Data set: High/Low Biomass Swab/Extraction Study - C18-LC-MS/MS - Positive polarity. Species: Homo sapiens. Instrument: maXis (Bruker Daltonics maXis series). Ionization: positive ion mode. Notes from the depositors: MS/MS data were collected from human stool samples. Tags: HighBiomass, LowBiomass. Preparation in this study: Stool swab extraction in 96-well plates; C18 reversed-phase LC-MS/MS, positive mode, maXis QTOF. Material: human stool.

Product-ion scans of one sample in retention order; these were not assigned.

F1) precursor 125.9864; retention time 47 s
m/z:79.0180; relInt:53
m/z:84.9590; relInt:100
m/z:102.0225; relInt:59
m/z:102.9685; relInt:39
m/z:115.0067; relInt:33
m/z:116.9616; relInt:56
m/z:125.9859; relInt:48

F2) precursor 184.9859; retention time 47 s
m/z:99.0443; relInt:73
m/z:116.9707; relInt:100
m/z:117.9790; relInt:66
m/z:125.9866; relInt:73
m/z:131.0912; relInt:58
m/z:142.9619; relInt:63
m/z:143.9974; relInt:78
m/z:161.9684; relInt:83
m/z:162.0065; relInt:77
m/z:163.9633; relInt:78

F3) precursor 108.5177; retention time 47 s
m/z:82.9938; relInt:74
m/z:87.0042; relInt:61
m/z:88.0216; relInt:67
m/z:95.0276; relInt:91
m/z:96.0094; relInt:57
m/z:97.1284; relInt:59
m/z:98.0149; relInt:93
m/z:106.0354; relInt:100

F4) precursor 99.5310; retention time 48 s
m/z:78.0014; relInt:100
m/z:82.0096; relInt:75
m/z:97.0245; relInt:84

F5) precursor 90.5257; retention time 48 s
m/z:79.0168; relInt:80
m/z:79.0939; relInt:8
m/z:87.9451; relInt:20
m/z:88.0229; relInt:100

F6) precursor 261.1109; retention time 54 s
m/z:132.9853; relInt:16
m/z:143.9963; relInt:24
m/z:158.0413; relInt:19
m/z:163.1458; relInt:14
m/z:183.1330; relInt:15
m/z:203.0356; relInt:22
m/z:216.0549; relInt:19
m/z:220.0564; relInt:16
m/z:231.1042; relInt:16
m/z:261.1136; relInt:100

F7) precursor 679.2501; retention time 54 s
m/z:284.0268; relInt:13
m/z:323.2873; relInt:9
m/z:337.1034; relInt:78
m/z:338.1180; relInt:14
m/z:339.1138; relInt:9
m/z:355.1096; relInt:10
m/z:365.1371; relInt:100
m/z:366.1410; relInt:47
m/z:367.1486; relInt:9
m/z:588.9116; relInt:10

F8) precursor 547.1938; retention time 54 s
m/z:189.8327; relInt:11
m/z:233.0795; relInt:26
m/z:290.0901; relInt:9
m/z:302.0216; relInt:10
m/z:331.0007; relInt:10
m/z:337.1041; relInt:100
m/z:338.1066; relInt:34
m/z:394.7953; relInt:9
m/z:407.0563; relInt:10
m/z:529.1710; relInt:9

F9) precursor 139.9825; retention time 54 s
m/z:82.0240; relInt:15
m/z:88.0217; relInt:14
m/z:95.0875; relInt:13
m/z:97.0664; relInt:48
m/z:98.9563; relInt:13
m/z:111.0354; relInt:13
m/z:113.9644; relInt:16
m/z:116.9703; relInt:14
m/z:121.9686; relInt:41
m/z:139.9827; relInt:100

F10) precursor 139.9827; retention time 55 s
m/z:97.0638; relInt:19
m/z:98.9581; relInt:22
m/z:115.9725; relInt:16
m/z:116.9640; relInt:59
m/z:119.9673; relInt:5
m/z:126.0418; relInt:27
m/z:126.9631; relInt:17
m/z:129.0212; relInt:21
m/z:139.9819; relInt:100

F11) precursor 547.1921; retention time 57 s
m/z:233.0802; relInt:10
m/z:234.0815; relInt:8
m/z:317.0578; relInt:7
m/z:322.9903; relInt:7
m/z:337.1051; relInt:100
m/z:337.3423; relInt:8
m/z:337.7916; relInt:9
m/z:338.1095; relInt:20
m/z:526.9929; relInt:7
m/z:545.4938; relInt:8

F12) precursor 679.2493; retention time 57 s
m/z:105.0307; relInt:8
m/z:288.1122; relInt:9
m/z:295.0103; relInt:9
m/z:298.8405; relInt:9
m/z:331.6879; relInt:8
m/z:337.1068; relInt:61
m/z:338.1073; relInt:19
m/z:365.1346; relInt:100
m/z:366.1405; relInt:21
m/z:505.0250; relInt:10

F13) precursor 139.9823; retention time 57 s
m/z:82.0384; relInt:15
m/z:97.0633; relInt:17
m/z:97.9570; relInt:17
m/z:97.9905; relInt:15
m/z:108.0368; relInt:17
m/z:116.9693; relInt:41
m/z:121.0257; relInt:16
m/z:121.9692; relInt:18
m/z:123.0420; relInt:15
m/z:139.9829; relInt:100

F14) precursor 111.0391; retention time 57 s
m/z:87.0089; relInt:82
m/z:88.0160; relInt:88
m/z:97.0285; relInt:100
m/z:99.0245; relInt:78
m/z:106.0354; relInt:93

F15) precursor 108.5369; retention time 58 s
m/z:77.9962; relInt:51
m/z:84.9615; relInt:63
m/z:86.0075; relInt:63
m/z:88.0234; relInt:72
m/z:95.0101; relInt:47
m/z:96.0100; relInt:100
m/z:97.0297; relInt:64
m/z:106.0336; relInt:67

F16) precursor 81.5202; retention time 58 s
m/z:75.3915; relInt:7
m/z:79.0170; relInt:100

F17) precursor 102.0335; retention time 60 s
m/z:79.0187; relInt:100
m/z:79.8864; relInt:11
m/z:84.9414; relInt:8
m/z:84.9593; relInt:41
m/z:88.0223; relInt:78
m/z:97.0281; relInt:80
m/z:100.0341; relInt:25

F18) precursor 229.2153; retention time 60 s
m/z:83.0899; relInt:57
m/z:105.0348; relInt:47
m/z:106.0354; relInt:50
m/z:109.0664; relInt:54
m/z:111.0814; relInt:48
m/z:149.0603; relInt:100
m/z:185.9843; relInt:56
m/z:211.1008; relInt:53
m/z:212.1477; relInt:46
m/z:216.0605; relInt:48

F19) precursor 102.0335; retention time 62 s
m/z:79.0182; relInt:82
m/z:84.9619; relInt:24
m/z:88.0235; relInt:100
m/z:88.8799; relInt:2
m/z:89.0262; relInt:12
m/z:91.0277; relInt:18
m/z:97.0302; relInt:42

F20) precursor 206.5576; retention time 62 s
m/z:105.0346; relInt:100
m/z:117.9312; relInt:28
m/z:123.0133; relInt:28
m/z:146.0817; relInt:27
m/z:150.0492; relInt:36
m/z:162.0858; relInt:34
m/z:164.9970; relInt:33
m/z:195.0460; relInt:31
m/z:195.1395; relInt:33
m/z:204.0572; relInt:38

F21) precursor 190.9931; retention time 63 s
m/z:105.0335; relInt:27
m/z:121.9708; relInt:36
m/z:127.0348; relInt:28
m/z:130.0865; relInt:65
m/z:143.9980; relInt:52
m/z:149.9633; relInt:49
m/z:167.9770; relInt:100
m/z:168.9796; relInt:27
m/z:171.9984; relInt:27
m/z:190.9930; relInt:27

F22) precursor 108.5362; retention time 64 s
m/z:87.0042; relInt:54
m/z:97.0246; relInt:25
m/z:97.5136; relInt:66
m/z:98.2682; relInt:24
m/z:98.5095; relInt:100
m/z:100.3326; relInt:49

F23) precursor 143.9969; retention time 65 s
m/z:84.9603; relInt:67
m/z:99.0483; relInt:67
m/z:100.9950; relInt:60
m/z:103.9535; relInt:42
m/z:124.0498; relInt:52
m/z:125.0924; relInt:44
m/z:125.9912; relInt:74
m/z:133.9937; relInt:65
m/z:136.0521; relInt:54
m/z:143.9969; relInt:100

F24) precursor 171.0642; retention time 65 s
m/z:84.9608; relInt:58
m/z:113.0704; relInt:29
m/z:125.0994; relInt:31
m/z:125.9921; relInt:31
m/z:132.0309; relInt:38
m/z:139.0414; relInt:41
m/z:150.0161; relInt:35
m/z:151.0617; relInt:33
m/z:153.0942; relInt:30
m/z:171.0648; relInt:100

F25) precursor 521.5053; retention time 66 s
m/z:160.9892; relInt:48
m/z:205.0924; relInt:44
m/z:233.0790; relInt:50
m/z:260.8024; relInt:54
m/z:265.1031; relInt:47
m/z:337.1067; relInt:100
m/z:338.1501; relInt:46
m/z:443.1457; relInt:42
m/z:452.9765; relInt:48
m/z:455.0905; relInt:46

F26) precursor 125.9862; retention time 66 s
m/z:79.0127; relInt:22
m/z:81.0654; relInt:21
m/z:83.0501; relInt:25
m/z:84.9583; relInt:100
m/z:84.9726; relInt:28
m/z:99.0800; relInt:20
m/z:103.9291; relInt:20
m/z:104.0224; relInt:23
m/z:108.9902; relInt:25
m/z:109.0976; relInt:22

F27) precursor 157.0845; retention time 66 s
m/z:105.0327; relInt:66
m/z:113.0599; relInt:36
m/z:133.0517; relInt:47
m/z:139.0719; relInt:46
m/z:139.9807; relInt:22
m/z:140.0536; relInt:13
m/z:147.0494; relInt:66
m/z:151.0055; relInt:37
m/z:157.0870; relInt:100

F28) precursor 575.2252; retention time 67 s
m/z:136.1658; relInt:19
m/z:206.9731; relInt:14
m/z:233.0831; relInt:14
m/z:261.1105; relInt:22
m/z:286.0945; relInt:15
m/z:321.0390; relInt:16
m/z:337.1087; relInt:34
m/z:365.1371; relInt:100
m/z:366.1371; relInt:26
m/z:415.0777; relInt:14

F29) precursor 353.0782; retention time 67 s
m/z:180.0031; relInt:49
m/z:225.8959; relInt:53
m/z:248.0579; relInt:50
m/z:295.0527; relInt:63
m/z:306.2550; relInt:42
m/z:313.0651; relInt:47
m/z:317.2563; relInt:57
m/z:330.0572; relInt:70
m/z:331.0946; relInt:53
m/z:351.2097; relInt:100

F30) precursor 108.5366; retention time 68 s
m/z:89.5089; relInt:11
m/z:95.5108; relInt:31
m/z:96.0420; relInt:30
m/z:97.0305; relInt:28
m/z:97.2264; relInt:15
m/z:97.5129; relInt:34
m/z:98.5125; relInt:100
m/z:100.5160; relInt:29
m/z:106.4023; relInt:33
m/z:106.5254; relInt:31

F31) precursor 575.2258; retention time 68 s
m/z:149.0621; relInt:20
m/z:235.0469; relInt:22
m/z:253.0363; relInt:20
m/z:261.1098; relInt:31
m/z:296.0359; relInt:18
m/z:337.1055; relInt:32
m/z:365.1356; relInt:100
m/z:366.1364; relInt:25
m/z:445.0100; relInt:18
m/z:539.7837; relInt:20

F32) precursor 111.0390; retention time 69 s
m/z:87.0043; relInt:95
m/z:88.0193; relInt:96
m/z:91.0258; relInt:47
m/z:96.0148; relInt:79
m/z:97.0305; relInt:75
m/z:97.9925; relInt:100
m/z:98.0280; relInt:56
m/z:99.0127; relInt:77

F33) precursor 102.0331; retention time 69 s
m/z:79.0176; relInt:66
m/z:79.0357; relInt:18
m/z:79.0640; relInt:3
m/z:84.9628; relInt:12
m/z:85.0129; relInt:5
m/z:86.9913; relInt:13
m/z:88.0226; relInt:100
m/z:96.9307; relInt:15
m/z:97.0279; relInt:36
m/z:100.0322; relInt:18

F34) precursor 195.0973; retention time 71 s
m/z:136.0753; relInt:40
m/z:138.0701; relInt:52
m/z:148.0564; relInt:44
m/z:153.0278; relInt:41
m/z:153.0844; relInt:40
m/z:154.9637; relInt:40
m/z:171.0116; relInt:44
m/z:171.9645; relInt:42
m/z:173.0482; relInt:42
m/z:195.0943; relInt:100

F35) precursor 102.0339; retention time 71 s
m/z:79.0176; relInt:42
m/z:80.0322; relInt:26
m/z:84.9610; relInt:47
m/z:85.0294; relInt:16
m/z:88.0237; relInt:100
m/z:91.0220; relInt:28
m/z:97.0277; relInt:81
m/z:100.0183; relInt:6
m/z:100.0342; relInt:26

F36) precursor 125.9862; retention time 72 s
m/z:81.0725; relInt:33
m/z:84.0477; relInt:39
m/z:84.9585; relInt:100
m/z:95.0548; relInt:46
m/z:99.0285; relInt:41
m/z:109.0611; relInt:35
m/z:111.9965; relInt:38
m/z:114.0344; relInt:37
m/z:115.0089; relInt:27
m/z:116.0046; relInt:35

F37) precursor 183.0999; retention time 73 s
m/z:97.9690; relInt:83
m/z:109.1011; relInt:17
m/z:113.9644; relInt:22
m/z:131.9820; relInt:22
m/z:141.9588; relInt:60
m/z:159.9718; relInt:100
m/z:164.9946; relInt:22
m/z:177.9773; relInt:21
m/z:178.0877; relInt:20
m/z:183.1019; relInt:88

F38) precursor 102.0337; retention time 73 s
m/z:79.0183; relInt:100
m/z:84.9605; relInt:63
m/z:88.0068; relInt:21
m/z:88.0240; relInt:72
m/z:88.0926; relInt:6
m/z:90.0515; relInt:2
m/z:91.0264; relInt:60
m/z:97.0279; relInt:93

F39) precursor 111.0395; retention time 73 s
m/z:79.0145; relInt:40
m/z:87.0006; relInt:13
m/z:88.0263; relInt:100
m/z:96.0070; relInt:43
m/z:97.0265; relInt:75
m/z:98.0221; relInt:32
m/z:99.0121; relInt:84

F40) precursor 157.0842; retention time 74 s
m/z:95.0858; relInt:57
m/z:97.0658; relInt:65
m/z:99.0444; relInt:65
m/z:105.0347; relInt:56
m/z:116.9767; relInt:58
m/z:124.0542; relInt:63
m/z:133.9799; relInt:62
m/z:139.0701; relInt:99
m/z:141.1830; relInt:58
m/z:157.0860; relInt:100

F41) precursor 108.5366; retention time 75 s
m/z:77.9980; relInt:57
m/z:79.0162; relInt:64
m/z:87.0024; relInt:86
m/z:88.9512; relInt:18
m/z:97.9866; relInt:86
m/z:106.0334; relInt:100

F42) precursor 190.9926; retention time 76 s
m/z:96.0907; relInt:24
m/z:121.9709; relInt:24
m/z:130.0842; relInt:22
m/z:137.0348; relInt:21
m/z:143.9934; relInt:39
m/z:144.9951; relInt:21
m/z:149.9715; relInt:32
m/z:166.9771; relInt:27
m/z:167.9780; relInt:100
m/z:169.9472; relInt:22

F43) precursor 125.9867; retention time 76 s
m/z:84.9609; relInt:100
m/z:89.9572; relInt:19
m/z:96.0518; relInt:32
m/z:106.9958; relInt:34
m/z:125.9882; relInt:29

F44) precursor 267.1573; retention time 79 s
m/z:105.0352; relInt:42
m/z:129.0595; relInt:49
m/z:180.0030; relInt:40
m/z:216.9678; relInt:43
m/z:228.1124; relInt:51
m/z:235.1444; relInt:41
m/z:247.1473; relInt:57
m/z:257.0336; relInt:50
m/z:257.1675; relInt:48
m/z:267.1573; relInt:100

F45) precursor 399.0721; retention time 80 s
m/z:160.9967; relInt:100
m/z:167.0784; relInt:81
m/z:215.0272; relInt:83
m/z:229.0172; relInt:90
m/z:235.0621; relInt:87
m/z:271.1026; relInt:76
m/z:313.2108; relInt:85
m/z:313.2601; relInt:97
m/z:346.3150; relInt:90
m/z:358.0903; relInt:86

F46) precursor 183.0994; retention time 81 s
m/z:97.9688; relInt:69
m/z:115.9852; relInt:29
m/z:125.9867; relInt:39
m/z:141.0930; relInt:34
m/z:141.9592; relInt:100
m/z:159.9679; relInt:87
m/z:160.0570; relInt:31
m/z:164.9816; relInt:28
m/z:171.0504; relInt:34
m/z:183.0990; relInt:78

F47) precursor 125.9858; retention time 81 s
m/z:84.9602; relInt:100
m/z:88.9567; relInt:57
m/z:94.0397; relInt:48
m/z:96.0186; relInt:73
m/z:98.9710; relInt:47
m/z:102.9886; relInt:24
m/z:103.0230; relInt:35
m/z:114.0194; relInt:73
m/z:115.0429; relInt:69
m/z:124.0386; relInt:61

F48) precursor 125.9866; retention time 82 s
m/z:84.9617; relInt:78
m/z:84.9762; relInt:97
m/z:97.9905; relInt:51
m/z:102.9717; relInt:100
m/z:106.9895; relInt:33
m/z:109.0331; relInt:42
m/z:118.0370; relInt:52

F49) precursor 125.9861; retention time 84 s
m/z:81.0689; relInt:27
m/z:84.9613; relInt:100
m/z:95.0508; relInt:46
m/z:97.9925; relInt:48
m/z:99.0443; relInt:67
m/z:106.1440; relInt:8
m/z:107.0862; relInt:56
m/z:109.0642; relInt:97
m/z:110.9787; relInt:35
m/z:124.0364; relInt:95

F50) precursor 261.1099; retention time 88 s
m/z:105.0305; relInt:89
m/z:125.0393; relInt:100
m/z:143.9961; relInt:65
m/z:179.0440; relInt:78
m/z:203.0388; relInt:91
m/z:205.0780; relInt:85
m/z:221.9389; relInt:84
m/z:229.1767; relInt:71
m/z:230.1498; relInt:89
m/z:233.0758; relInt:76

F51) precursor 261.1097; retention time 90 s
m/z:105.0326; relInt:20
m/z:129.9783; relInt:21
m/z:183.1752; relInt:25
m/z:199.0641; relInt:23
m/z:217.0729; relInt:23
m/z:219.1093; relInt:27
m/z:221.0425; relInt:19
m/z:231.0618; relInt:22
m/z:258.0612; relInt:18
m/z:261.1063; relInt:100

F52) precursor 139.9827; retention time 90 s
m/z:86.0020; relInt:42
m/z:95.0850; relInt:38
m/z:97.0683; relInt:60
m/z:98.9652; relInt:38
m/z:116.9638; relInt:60
m/z:121.0740; relInt:38
m/z:121.9713; relInt:33
m/z:124.9927; relInt:33
m/z:128.0722; relInt:33
m/z:139.9809; relInt:100

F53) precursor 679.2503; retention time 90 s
m/z:216.1015; relInt:10
m/z:337.1048; relInt:62
m/z:338.1094; relInt:12
m/z:365.1351; relInt:100
m/z:365.1871; relInt:11
m/z:366.1383; relInt:13
m/z:368.2444; relInt:11
m/z:445.1065; relInt:11
m/z:471.1862; relInt:10
m/z:597.6183; relInt:10

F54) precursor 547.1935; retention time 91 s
m/z:205.1180; relInt:8
m/z:233.0782; relInt:10
m/z:305.1357; relInt:8
m/z:337.1037; relInt:100
m/z:337.1454; relInt:8
m/z:338.1040; relInt:14
m/z:338.1720; relInt:8
m/z:339.1137; relInt:8
m/z:450.9983; relInt:8
m/z:482.0896; relInt:9

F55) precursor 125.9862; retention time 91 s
m/z:84.9601; relInt:100
m/z:88.0235; relInt:35
m/z:98.1027; relInt:18
m/z:99.0008; relInt:38
m/z:99.0771; relInt:40
m/z:102.0285; relInt:46
m/z:103.0170; relInt:45
m/z:108.0637; relInt:69
m/z:109.0622; relInt:25
m/z:109.1079; relInt:35

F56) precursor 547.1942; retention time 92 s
m/z:150.0930; relInt:12
m/z:188.0697; relInt:9
m/z:233.0800; relInt:10
m/z:324.2242; relInt:10
m/z:337.0503; relInt:9
m/z:337.1062; relInt:100
m/z:338.1029; relInt:37
m/z:339.1170; relInt:12
m/z:409.1444; relInt:12
m/z:427.1414; relInt:9

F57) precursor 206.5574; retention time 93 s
m/z:88.0347; relInt:38
m/z:97.9925; relInt:40
m/z:105.0340; relInt:100
m/z:146.0577; relInt:52
m/z:160.9890; relInt:35
m/z:187.1276; relInt:38
m/z:194.0856; relInt:35
m/z:195.0479; relInt:70
m/z:204.0544; relInt:34
m/z:204.1424; relInt:39

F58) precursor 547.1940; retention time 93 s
m/z:182.9116; relInt:8
m/z:233.0750; relInt:11
m/z:261.1170; relInt:11
m/z:337.1049; relInt:100
m/z:338.1116; relInt:29
m/z:365.0085; relInt:9
m/z:377.6703; relInt:10
m/z:437.1932; relInt:9
m/z:517.1744; relInt:9
m/z:526.9900; relInt:19

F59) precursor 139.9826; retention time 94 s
m/z:82.0295; relInt:22
m/z:93.0726; relInt:22
m/z:98.9550; relInt:18
m/z:100.0342; relInt:18
m/z:108.0390; relInt:25
m/z:111.0502; relInt:18
m/z:116.9655; relInt:28
m/z:117.0542; relInt:18
m/z:121.9697; relInt:19
m/z:139.9814; relInt:100

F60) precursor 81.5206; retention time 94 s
m/z:79.0173; relInt:100
m/z:79.2338; relInt:24
m/z:79.2781; relInt:28

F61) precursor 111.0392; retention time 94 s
m/z:77.9998; relInt:39
m/z:79.0189; relInt:64
m/z:88.0248; relInt:100
m/z:93.0476; relInt:56
m/z:99.0138; relInt:67
m/z:100.0262; relInt:29

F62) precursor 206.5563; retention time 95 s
m/z:101.0249; relInt:53
m/z:105.0335; relInt:100
m/z:143.9986; relInt:44
m/z:144.0822; relInt:56
m/z:161.9999; relInt:58
m/z:176.0954; relInt:46
m/z:182.0710; relInt:62
m/z:195.0457; relInt:44
m/z:197.0161; relInt:50
m/z:201.0467; relInt:50

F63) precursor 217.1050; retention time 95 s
m/z:105.0334; relInt:36
m/z:176.9381; relInt:28
m/z:179.0024; relInt:19
m/z:184.1372; relInt:17
m/z:195.0484; relInt:17
m/z:197.0133; relInt:18
m/z:204.0545; relInt:26
m/z:207.0603; relInt:19
m/z:215.0215; relInt:29
m/z:217.1047; relInt:100

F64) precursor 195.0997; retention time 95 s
m/z:89.0619; relInt:55
m/z:126.9497; relInt:34
m/z:136.0729; relInt:100
m/z:151.0984; relInt:47
m/z:153.9515; relInt:56
m/z:154.9671; relInt:75
m/z:176.9804; relInt:62
m/z:180.9674; relInt:64
m/z:185.0881; relInt:77

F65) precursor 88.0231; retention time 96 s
m/z:76.5162; relInt:100

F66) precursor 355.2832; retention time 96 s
m/z:158.9023; relInt:31
m/z:160.9918; relInt:28
m/z:193.0429; relInt:31
m/z:226.0694; relInt:28
m/z:291.0323; relInt:27
m/z:296.0498; relInt:28
m/z:313.0573; relInt:50
m/z:313.3027; relInt:27
m/z:316.0289; relInt:28
m/z:355.2837; relInt:100

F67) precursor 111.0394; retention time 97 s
m/z:79.0163; relInt:27
m/z:87.9956; relInt:27
m/z:88.0230; relInt:77
m/z:97.0266; relInt:100
m/z:99.0127; relInt:48
m/z:99.9050; relInt:21
m/z:100.0084; relInt:19
m/z:103.0352; relInt:13
m/z:104.0245; relInt:14
m/z:106.0335; relInt:37

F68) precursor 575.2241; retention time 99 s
m/z:101.9482; relInt:35
m/z:149.0589; relInt:32
m/z:241.0777; relInt:32
m/z:261.1035; relInt:30
m/z:337.1072; relInt:100
m/z:365.1389; relInt:100
m/z:366.1416; relInt:83
m/z:434.0726; relInt:34
m/z:445.0267; relInt:32
m/z:573.1921; relInt:31

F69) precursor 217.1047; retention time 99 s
m/z:84.9762; relInt:37
m/z:97.9905; relInt:24
m/z:105.0330; relInt:37
m/z:160.9927; relInt:29
m/z:166.1098; relInt:25
m/z:181.1225; relInt:26
m/z:183.1008; relInt:26
m/z:186.0440; relInt:29
m/z:205.0610; relInt:24
m/z:217.1038; relInt:100

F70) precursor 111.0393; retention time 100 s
m/z:79.0180; relInt:62
m/z:88.0224; relInt:61
m/z:90.0307; relInt:6
m/z:96.0097; relInt:41
m/z:97.0275; relInt:100
m/z:106.9957; relInt:27
m/z:109.0393; relInt:45
m/z:109.0539; relInt:16

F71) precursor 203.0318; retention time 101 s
m/z:84.9615; relInt:55
m/z:113.0090; relInt:48
m/z:130.0099; relInt:82
m/z:143.9968; relInt:100
m/z:151.0518; relInt:56
m/z:162.0117; relInt:81
m/z:169.0877; relInt:51
m/z:184.9716; relInt:67
m/z:188.0730; relInt:59
m/z:203.0303; relInt:55

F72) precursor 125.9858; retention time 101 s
m/z:84.0386; relInt:64
m/z:84.9576; relInt:100
m/z:95.0857; relInt:49
m/z:102.9705; relInt:53
m/z:117.0368; relInt:25
m/z:117.0540; relInt:33
m/z:124.0563; relInt:54

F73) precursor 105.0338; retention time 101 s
m/z:85.9669; relInt:24
m/z:105.0344; relInt:100

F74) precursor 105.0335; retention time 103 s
m/z:77.0387; relInt:38
m/z:105.0329; relInt:100

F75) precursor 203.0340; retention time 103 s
m/z:128.9375; relInt:50
m/z:141.0449; relInt:48
m/z:141.0585; relInt:50
m/z:149.0304; relInt:63
m/z:162.0081; relInt:65
m/z:164.1170; relInt:50
m/z:177.0701; relInt:48
m/z:179.1211; relInt:100
m/z:180.0403; relInt:59
m/z:182.9087; relInt:57

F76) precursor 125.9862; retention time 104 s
m/z:84.9603; relInt:100
m/z:99.0839; relInt:55
m/z:102.9746; relInt:67
m/z:109.0643; relInt:50
m/z:112.0348; relInt:64
m/z:114.0344; relInt:53
m/z:116.9659; relInt:59

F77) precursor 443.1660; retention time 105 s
m/z:233.0787; relInt:100
m/z:233.1011; relInt:71
m/z:248.0891; relInt:50
m/z:295.0549; relInt:59
m/z:296.0530; relInt:49
m/z:311.0507; relInt:47
m/z:342.8459; relInt:62
m/z:353.0705; relInt:54
m/z:377.0022; relInt:51
m/z:401.9298; relInt:50

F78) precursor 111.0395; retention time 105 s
m/z:79.0238; relInt:80
m/z:82.0132; relInt:66
m/z:87.0042; relInt:97
m/z:88.0231; relInt:100
m/z:96.0050; relInt:54
m/z:97.0299; relInt:54
m/z:97.0951; relInt:28
m/z:108.0182; relInt:42

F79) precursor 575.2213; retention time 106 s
m/z:174.8206; relInt:18
m/z:229.0683; relInt:20
m/z:261.1090; relInt:69
m/z:337.1054; relInt:32
m/z:338.1119; relInt:28
m/z:365.1334; relInt:100
m/z:365.1869; relInt:18
m/z:366.1419; relInt:25
m/z:399.0808; relInt:18
m/z:554.4880; relInt:21

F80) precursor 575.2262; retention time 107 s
m/z:233.0715; relInt:35
m/z:242.9301; relInt:19
m/z:261.1005; relInt:25
m/z:261.1361; relInt:20
m/z:280.9921; relInt:19
m/z:337.1066; relInt:100
m/z:345.0691; relInt:18
m/z:365.1347; relInt:55
m/z:434.0806; relInt:21
m/z:470.1031; relInt:20

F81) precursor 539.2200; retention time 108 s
m/z:105.0346; relInt:39
m/z:203.2003; relInt:46
m/z:261.0943; relInt:36
m/z:271.1057; relInt:38
m/z:305.0381; relInt:41
m/z:321.9655; relInt:41
m/z:337.1034; relInt:100
m/z:339.1076; relInt:61
m/z:386.4760; relInt:41
m/z:519.0023; relInt:37

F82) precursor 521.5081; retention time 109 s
m/z:160.9950; relInt:75
m/z:239.0600; relInt:72
m/z:267.0620; relInt:60
m/z:304.0046; relInt:58
m/z:309.0658; relInt:62
m/z:337.1071; relInt:97
m/z:338.1099; relInt:76
m/z:365.1337; relInt:76
m/z:498.4861; relInt:100
m/z:507.4903; relInt:63

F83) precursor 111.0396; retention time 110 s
m/z:87.0024; relInt:46
m/z:88.0236; relInt:100
m/z:90.0062; relInt:46
m/z:90.9537; relInt:56
m/z:97.0298; relInt:86
m/z:99.0147; relInt:44
m/z:100.0083; relInt:54
m/z:100.0262; relInt:43

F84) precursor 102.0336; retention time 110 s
m/z:78.9102; relInt:5
m/z:79.0184; relInt:100
m/z:82.0205; relInt:15
m/z:84.9573; relInt:19
m/z:88.0241; relInt:80
m/z:88.0515; relInt:10
m/z:89.0412; relInt:14
m/z:97.0300; relInt:66
m/z:100.0322; relInt:30

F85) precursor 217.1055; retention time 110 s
m/z:84.9781; relInt:25
m/z:105.0330; relInt:100
m/z:141.0956; relInt:21
m/z:145.0886; relInt:25
m/z:186.0387; relInt:22
m/z:194.9433; relInt:42
m/z:195.0156; relInt:25
m/z:195.0563; relInt:29
m/z:204.0630; relInt:54
m/z:217.1048; relInt:92

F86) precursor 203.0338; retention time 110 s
m/z:99.0444; relInt:50
m/z:105.0326; relInt:78
m/z:141.0885; relInt:50
m/z:144.0023; relInt:89
m/z:162.0065; relInt:100
m/z:165.0533; relInt:57
m/z:174.0147; relInt:57
m/z:183.0676; relInt:50
m/z:183.1026; relInt:51
m/z:189.0281; relInt:52

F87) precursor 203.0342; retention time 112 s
m/z:98.9791; relInt:78
m/z:99.0800; relInt:73
m/z:120.0545; relInt:70
m/z:143.9972; relInt:100
m/z:144.9976; relInt:91
m/z:148.0952; relInt:73
m/z:151.0446; relInt:71
m/z:164.0026; relInt:80
m/z:183.0327; relInt:65
m/z:183.1080; relInt:87

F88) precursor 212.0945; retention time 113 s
m/z:84.9597; relInt:19
m/z:105.0328; relInt:51
m/z:125.9858; relInt:39
m/z:130.0861; relInt:36
m/z:149.0603; relInt:100
m/z:150.0680; relInt:23
m/z:169.9628; relInt:19
m/z:171.0376; relInt:19
m/z:177.1655; relInt:21
m/z:201.1199; relInt:20

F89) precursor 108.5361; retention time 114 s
m/z:87.0047; relInt:68
m/z:97.0253; relInt:38
m/z:97.5227; relInt:28
m/z:98.5134; relInt:100
m/z:100.6057; relInt:22
m/z:106.0314; relInt:35

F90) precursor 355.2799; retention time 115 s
m/z:178.9997; relInt:67
m/z:181.1251; relInt:62
m/z:215.0272; relInt:45
m/z:216.0839; relInt:63
m/z:237.0140; relInt:51
m/z:285.2812; relInt:58
m/z:305.2086; relInt:47
m/z:308.0599; relInt:44
m/z:313.0491; relInt:48
m/z:355.2813; relInt:100

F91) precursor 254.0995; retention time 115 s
m/z:172.0985; relInt:100
m/z:184.0993; relInt:49
m/z:186.1199; relInt:44
m/z:195.1047; relInt:49
m/z:207.0702; relInt:51
m/z:215.0229; relInt:43
m/z:224.0291; relInt:44
m/z:224.1124; relInt:47
m/z:225.0360; relInt:44
m/z:237.1579; relInt:43

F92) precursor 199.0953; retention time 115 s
m/z:99.0423; relInt:90
m/z:105.0326; relInt:78
m/z:125.9793; relInt:99
m/z:138.0631; relInt:81
m/z:146.9601; relInt:74
m/z:158.0037; relInt:77
m/z:165.0354; relInt:85
m/z:167.0388; relInt:100
m/z:170.0483; relInt:75
m/z:199.0937; relInt:75

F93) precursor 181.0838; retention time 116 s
m/z:95.0490; relInt:46
m/z:97.9670; relInt:75
m/z:123.0598; relInt:47
m/z:125.0706; relInt:44
m/z:138.0469; relInt:50
m/z:141.9644; relInt:57
m/z:159.9690; relInt:79
m/z:162.0658; relInt:56
m/z:162.9681; relInt:51
m/z:181.0809; relInt:100

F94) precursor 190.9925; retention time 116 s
m/z:117.0391; relInt:30
m/z:125.9875; relInt:23
m/z:130.0849; relInt:39
m/z:138.9969; relInt:25
m/z:148.0952; relInt:32
m/z:150.0445; relInt:26
m/z:161.0600; relInt:22
m/z:165.0278; relInt:23
m/z:166.9815; relInt:48
m/z:167.9781; relInt:100

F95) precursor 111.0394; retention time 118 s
m/z:82.1070; relInt:4
m/z:87.0034; relInt:51
m/z:88.0207; relInt:61
m/z:96.0102; relInt:87
m/z:97.0266; relInt:61
m/z:97.0403; relInt:11
m/z:99.0127; relInt:100
m/z:100.0322; relInt:66
m/z:106.0355; relInt:65

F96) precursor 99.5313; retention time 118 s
m/z:79.5261; relInt:65
m/z:79.6556; relInt:16
m/z:88.0206; relInt:100
m/z:90.6468; relInt:12
m/z:94.3080; relInt:47
m/z:97.0266; relInt:61

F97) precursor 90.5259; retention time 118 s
m/z:79.0184; relInt:100
m/z:80.0197; relInt:35
m/z:87.0043; relInt:41
m/z:88.0224; relInt:51

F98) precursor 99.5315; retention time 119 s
m/z:80.9937; relInt:47
m/z:88.0235; relInt:100
m/z:97.0286; relInt:51

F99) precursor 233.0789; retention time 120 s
m/z:105.0324; relInt:8
m/z:106.0355; relInt:6
m/z:162.9146; relInt:6
m/z:163.0771; relInt:7
m/z:172.0983; relInt:8
m/z:189.0335; relInt:7
m/z:209.0677; relInt:8
m/z:215.0914; relInt:6
m/z:220.9272; relInt:7
m/z:233.0782; relInt:100

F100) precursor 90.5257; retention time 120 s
m/z:78.9367; relInt:29
m/z:79.0189; relInt:39
m/z:83.1896; relInt:23
m/z:84.5406; relInt:9
m/z:88.0239; relInt:100
m/z:90.5248; relInt:30
